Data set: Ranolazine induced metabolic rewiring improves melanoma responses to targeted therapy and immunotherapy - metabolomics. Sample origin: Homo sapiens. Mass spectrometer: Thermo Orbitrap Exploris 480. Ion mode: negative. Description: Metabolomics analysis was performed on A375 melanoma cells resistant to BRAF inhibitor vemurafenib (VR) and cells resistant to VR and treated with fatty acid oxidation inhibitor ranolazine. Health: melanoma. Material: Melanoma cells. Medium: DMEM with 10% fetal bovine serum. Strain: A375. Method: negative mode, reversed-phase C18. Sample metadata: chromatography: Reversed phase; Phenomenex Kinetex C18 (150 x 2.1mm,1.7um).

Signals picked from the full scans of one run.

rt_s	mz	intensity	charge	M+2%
38	412.786	8.4e5	-	-
39	150.887	1.0e7	-	-
39	152.884	1.0e7	-	-
39	270.846	5.7e6	-	-
39	272.843	5.7e6	-	-
39	330.801	4.7e6	-	-
39	328.804	3.7e6	-	-
39	234.869	3.1e6	-	-
39	332.798	2.6e6	-	-
39	386.763	2.5e6	-	-
39	390.757	2.3e6	-	-
39	526.659	2.1e6	1	97
39	410.742	2.1e6	-	-
39	236.866	1.9e6	-	-
39	584.618	1.8e6	-	-
39	294.825	1.5e6	-	-
39	274.840	1.4e6	-	-
39	557.635	8.8e5	-	-
39	392.754	8.0e5	-	-
39	92.928	1.0e8	-	-
39	328.757	6.4e6	-	-
39	502.633	6.3e6	-	-
39	444.674	5.7e6	-	-
39	442.677	5.0e6	-	-
39	560.591	4.9e6	-	-
39	500.636	4.9e6	-	-
39	504.630	4.5e6	-	-
39	384.718	4.5e6	-	-
39	324.763	4.2e6	-	-
39	386.715	4.0e6	-	-
39	446.671	3.6e6	-	-
39	388.760	3.4e6	-	-
39	330.754	2.8e6	-	-
39	440.680	2.4e6	-	-
39	468.700	2.3e6	-	-
39	506.627	2.2e6	-	-
39	388.712	2.2e6	-	-
39	470.697	2.0e6	-	-
39	382.721	2.0e6	-	-
39	586.615	2.0e6	1	58
39	644.573	2.0e6	-	-
39	678.505	1.8e6	-	-
39	603.581	1.7e6	1	-
39	292.827	1.6e6	-	-
39	350.786	1.6e6	-	-
39	574.602	1.6e6	-	-
39	498.639	1.6e6	-	-
39	448.668	1.6e6	-	-
39	702.532	1.5e6	-	-
39	543.625	1.5e6	-	-
39	602.582	1.4e6	-	-
39	573.603	1.4e6	-	-
39	646.570	1.4e6	-	-
39	642.576	1.4e6	-	-
39	516.643	1.3e6	-	-
39	412.739	1.3e6	-	-
39	504.677	1.2e6	-	-
39	515.644	1.2e6	-	-
39	820.446	1.1e6	-	-
39	544.623	1.1e6	-	-
39	632.560	1.1e6	-	-
39	572.605	1.1e6	-	-
39	704.529	1.1e6	-	-
39	818.449	1.1e6	-	-
39	354.780	1.1e6	-	-
39	408.745	1.0e6	-	-
39	466.703	1.0e6	-	-
39	719.499	1.0e6	-	-
39	571.606	1.0e6	-	-
39	760.491	9.9e5	-	-
39	514.646	9.8e5	-	-
39	601.584	9.6e5	-	-
39	718.502	9.3e5	-	-
39	545.622	9.1e5	-	-
39	485.666	8.9e5	-	-
39	530.653	8.7e5	-	-
39	648.567	8.3e5	-	-
39	506.674	8.3e5	-	-
39	700.535	8.2e5	-	-
39	517.641	8.1e5	-	-
39	630.563	8.1e5	-	-
39	92.928	1.1e8	-	-
39	94.925	7.1e7	-	-
39	268.801	3.5e7	-	-
39	270.798	2.2e7	-	-
39	266.804	2.2e7	-	-
39	96.922	1.3e7	-	-
39	210.842	1.0e7	-	-
39	326.760	8.2e6	-	-
39	208.845	8.1e6	-	-
39	272.795	6.8e6	-	-
39	212.839	5.0e6	-	-
39	562.588	4.7e6	-	-
39	154.881	3.6e6	-	-
39	558.594	3.3e6	-	-
39	796.420	3.0e6	-	-
39	284.775	2.8e6	-	-
39	794.422	2.6e6	-	-
39	620.547	2.4e6	1	58
39	618.550	2.4e6	-	-
39	564.585	2.3e6	-	-
39	352.783	2.1e6	-	-
39	792.425	2.1e6	-	-
39	798.416	1.9e6	-	-
39	576.565	1.7e6	-	-
39	518.607	1.6e6	-	-
39	676.508	1.5e6	-	-
39	282.778	1.5e6	-	-
39	286.772	1.4e6	-	-
39	578.562	1.3e6	-	-
39	762.488	1.3e6	-	-
39	736.464	1.3e6	-	-
39	214.836	1.2e6	-	-
39	566.582	1.2e6	-	-
39	274.792	1.1e6	-	-
39	458.651	1.1e6	-	-
39	810.397	1.0e6	-	-
39	108.902	1.0e6	-	-
39	344.731	8.5e5	-	-
39	800.414	8.3e5	-	-
40	292.845	4.8e6	-	-
40	290.848	4.3e6	-	-
40	278.830	3.8e6	-	-
40	276.833	3.1e6	-	-
40	350.804	2.5e6	-	-
40	294.842	2.3e6	-	-
40	280.827	1.6e6	-	-
40	220.871	8.9e5	-	-
40	116.972	2.2e7	1	33
40	102.957	9.2e6	-	-
40	316.890	4.1e6	-	-
40	314.893	3.6e6	-	-
40	89.024	2.3e6	-	-
40	300.877	2.2e6	-	-
40	215.033	2.1e6	-	-
40	374.848	2.1e6	-	-
40	302.874	2.0e6	-	-
40	232.890	1.9e6	-	-
40	234.887	1.6e6	-	-
40	227.401	1.4e6	-	-
40	318.887	1.2e6	-	-
40	218.874	1.1e6	-	-
40	376.845	9.8e5	-	-
40	217.030	9.3e5	-	-
40	386.017	9.0e5	-	-
40	358.836	8.9e5	-	-
40	244.916	8.7e5	-	-
40	514.810	8.7e5	-	-
40	456.851	8.0e5	-	-
40	92.928	2.8e7	-	-
40	338.937	4.1e6	-	-
40	104.954	3.6e6	-	-
40	306.077	3.1e6	1	-
40	420.940	2.9e6	1	60
40	340.934	2.7e6	-	-
40	256.934	2.7e6	-	-
40	324.922	2.5e6	-	-
40	398.893	1.9e6	-	-
40	396.896	1.9e6	-	-
40	258.931	1.8e6	-	-
40	326.919	1.5e6	-	-
40	242.918	1.3e6	-	-
40	382.880	1.2e6	-	-
40	164.957	1.2e6	-	-
40	408.922	1.1e6	-	-
40	328.059	1.1e6	-	-
40	384.877	1.1e6	-	-
40	244.898	9.7e5	-	-
40	480.896	8.7e5	-	-
40	266.963	2.9e6	-	-
40	198.976	2.0e6	-	-
40	258.913	1.5e6	-	-
40	406.925	1.5e6	-	-
40	340.916	1.1e6	-	-
40	504.940	9.3e5	-	-
40	488.928	8.2e5	-	-
41	96.970	8.8e6	-	-
41	178.973	2.6e6	-	-
41	260.976	1.5e6	-	-
41	116.072	1.2e6	-	-
42	102.957	5.5e6	-	-
42	218.103	4.2e6	-	-
42	212.090	2.6e6	-	-
42	326.111	2.4e6	-	-
42	243.062	2.2e6	-	-
42	198.075	2.1e6	-	-
42	130.087	2.0e6	-	-
42	180.067	1.6e6	-	-
42	502.944	1.5e6	-	-
42	134.047	1.4e6	-	-
42	300.107	1.3e6	-	-
42	263.097	1.1e6	-	-
42	268.960	8.5e5	-	-
42	266.089	8.5e5	-	-
42	376.097	8.1e5	-	-
42	416.954	8.0e5	-	-
42	334.951	7.9e5	-	-
42	382.110	7.8e5	-	-
42	141.017	7.3e7	-	-
42	362.982	8.2e6	1	30
42	444.985	6.4e6	1	29
42	280.979	6.3e6	-	-
42	526.988	4.0e6	1	32
42	348.966	3.5e6	-	-
42	430.969	2.9e6	1	35
42	512.972	2.4e6	1	41
42	282.958	2.2e6	-	-
42	282.976	2.0e6	1	-
42	584.947	1.2e6	-	-
42	350.963	1.2e6	-	-
42	586.944	8.6e5	-	-
42	608.991	3.0e6	1	29
42	594.975	1.8e6	1	29
42	690.994	1.7e6	1	33
42	446.964	1.2e6	-	-
42	676.978	1.0e6	-	-
43	305.023	2.8e7	1	2
43	387.026	2.5e7	1	2
43	373.010	1.3e7	1	2
43	291.007	1.2e7	1	2
43	209.004	4.0e6	-	-
43	112.986	3.5e6	-	-
43	403.000	1.5e6	1	-
43	364.961	1.5e6	-	-
43	320.997	9.4e5	-	-
43	528.967	8.1e5	-	-
43	141.017	8.9e7	1	1
43	127.001	2.4e7	-	-
43	469.029	1.7e7	1	3
43	223.020	1.3e7	1	2
43	551.032	1.2e7	1	-
43	455.014	8.6e6	1	-
43	633.035	6.6e6	1	5
43	619.020	4.1e6	1	5
43	715.039	3.8e6	1	6
43	202.079	2.5e6	-	-
43	701.023	2.4e6	1	6
43	276.992	2.1e6	1	-
43	537.017	7.0e6	1	4
43	358.995	2.7e6	1	-
43	440.998	2.6e6	1	-
43	605.004	1.3e6	1	-
43	552.991	9.2e5	-	-
43	523.001	2.1e6	1	-
43	567.006	1.7e6	-	-
43	797.041	9.4e5	1	-
43	783.026	9.2e5	1	-
43	470.988	9.1e5	-	-
43	687.007	8.6e5	1	-
43	634.994	8.0e5	-	-
44	223.020	1.3e7	-	-
44	142.020	3.4e6	-	-
44	485.003	1.8e6	1	-
44	649.010	1.3e6	1	-
44	821.003	9.6e5	-	-
46	113.022	1.1e6	-	-
46	157.123	9.6e5	1	-
46	263.013	3.6e6	1	-
46	495.006	1.2e6	-	-
46	248.997	1.1e6	-	-
46	642.981	1.5e6	1	-
46	739.000	1.4e6	1	-
46	724.984	1.1e6	1	-
46	128.005	8.6e5	-	-
47	345.016	5.6e6	1	-
47	492.991	2.8e6	1	-
47	656.997	2.3e6	1	-
47	560.978	2.0e6	-	-
47	413.003	1.7e6	1	-
47	478.975	1.3e6	-	-
47	141.017	7.6e7	-	-
47	99.006	4.6e6	-	-
47	427.019	4.1e6	1	-
47	574.994	3.5e6	1	-
47	410.987	2.7e6	1	-
47	509.022	2.6e6	1	-
47	331.000	2.2e6	-	-
47	614.986	1.0e6	1	-
47	181.009	4.0e6	1	-
48	680.958	9.3e5	-	-
48	99.006	4.1e6	-	-
48	396.972	1.2e6	1	-
48	181.009	4.0e6	-	-
48	166.994	1.0e6	-	-
48	84.991	8.5e5	-	-
49	532.983	9.1e5	-	-
49	328.984	1.8e6	1	-
49	450.980	8.3e5	-	-
49	99.006	4.4e6	-	-
49	83.025	1.8e6	-	-
51	141.017	3.1e7	-	-
51	84.991	8.1e5	-	-
52	246.981	2.3e6	1	-
52	368.977	8.6e5	1	-
52	127.001	9.9e6	-	-
53	314.969	9.7e5	-	-
53	83.025	2.4e6	-	-
53	181.009	2.3e6	-	-
53	286.974	8.6e5	1	-
54	232.966	1.1e6	-	-
54	204.971	9.5e5	-	-
56	141.017	1.9e7	-	-
56	127.001	7.9e6	-	-
59	127.001	6.7e6	-	-
59	141.017	1.6e7	-	-
61	181.009	1.1e6	-	-
61	127.001	6.0e6	-	-
63	83.025	2.1e6	-	-
63	181.009	8.5e5	-	-
64	127.001	5.2e6	-	-
64	141.017	1.3e7	-	-
65	127.001	5.0e6	-	-
66	83.025	2.2e6	-	-
66	127.001	4.8e6	-	-
69	141.017	1.0e7	-	-
69	83.025	2.1e6	-	-
70	83.025	2.1e6	-	-
71	127.001	3.9e6	-	-
76	127.001	3.2e6	-	-
77	112.986	1.0e6	-	-
78	83.025	1.9e6	-	-
79	127.001	3.0e6	-	-
81	83.025	1.9e6	-	-
82	127.001	2.6e6	-	-
83	83.025	1.9e6	-	-
84	83.025	1.8e6	-	-
85	83.025	2.0e6	-	-
85	141.017	4.9e6	-	-
85	127.001	2.5e6	-	-
86	83.025	2.2e6	-	-
88	127.001	2.0e6	-	-
89	83.025	2.0e6	-	-
90	116.929	8.0e5	-	-
91	116.929	8.1e5	-	-
91	234.976	9.2e5	-	-
92	83.025	2.0e6	-	-
93	116.929	8.3e5	-	-
94	141.017	3.3e6	-	-
95	83.025	1.9e6	-	-
97	116.929	8.1e5	-	-
98	83.025	2.0e6	-	-
99	83.025	2.0e6	-	-
101	83.025	1.8e6	-	-
103	112.986	9.2e5	-	-
104	141.017	3.0e6	-	-
107	203.083	3.0e6	1	-
107	261.134	9.0e5	1	-
108	157.087	8.2e5	1	-
108	224.919	1.4e6	-	-
108	226.916	8.1e5	-	-
108	221.082	1.2e6	1	-
108	215.129	8.5e5	1	-
109	257.140	9.3e5	1	-
110	248.080	1.1e6	2	-
110	185.118	9.3e5	1	-
110	171.103	3.3e6	1	-
110	83.025	2.7e6	1	-
111	299.045	2.2e6	1	10
111	331.140	1.7e6	1	-
111	317.124	1.3e6	1	-
111	329.161	8.9e5	1	-
111	275.054	8.8e5	-	-
111	239.078	2.3e7	1	7
111	271.119	8.2e5	-	-
111	514.673	7.9e5	2	-
113	285.083	9.5e6	-	-
113	112.986	2.2e6	-	-
113	286.083	8.2e5	-	-
113	299.099	8.4e6	1	-
113	141.017	6.4e6	-	-
113	127.001	3.3e6	-	-
113	240.077	2.2e6	-	-
113	157.123	1.1e6	1	-
115	315.145	9.1e5	1	-
115	301.129	8.1e5	1	-
115	242.176	4.5e6	1	-
115	619.289	1.8e6	1	-
115	315.181	9.9e5	1	-
116	265.148	1.4e7	1	4
116	297.153	6.2e6	1	6
116	207.106	1.7e6	1	4
117	221.121	9.6e6	1	4
117	237.098	8.6e5	1	-
117	239.067	1.4e6	1	-
118	311.169	1.6e7	1	5
118	309.174	2.1e6	1	5
119	116.929	3.6e6	-	-
119	353.200	1.7e6	1	-
119	325.184	1.9e7	1	4
119	293.179	4.0e6	1	4
119	112.986	1.3e6	-	-
120	221.121	7.1e6	-	-
120	283.264	1.7e6	1	-
120	213.150	2.2e6	-	-
121	339.200	1.5e7	1	5
121	599.320	8.9e6	1	6
121	307.195	8.9e5	-	-
121	417.155	6.1e8	1	4
121	403.140	2.7e8	1	3
121	393.111	3.9e7	1	34
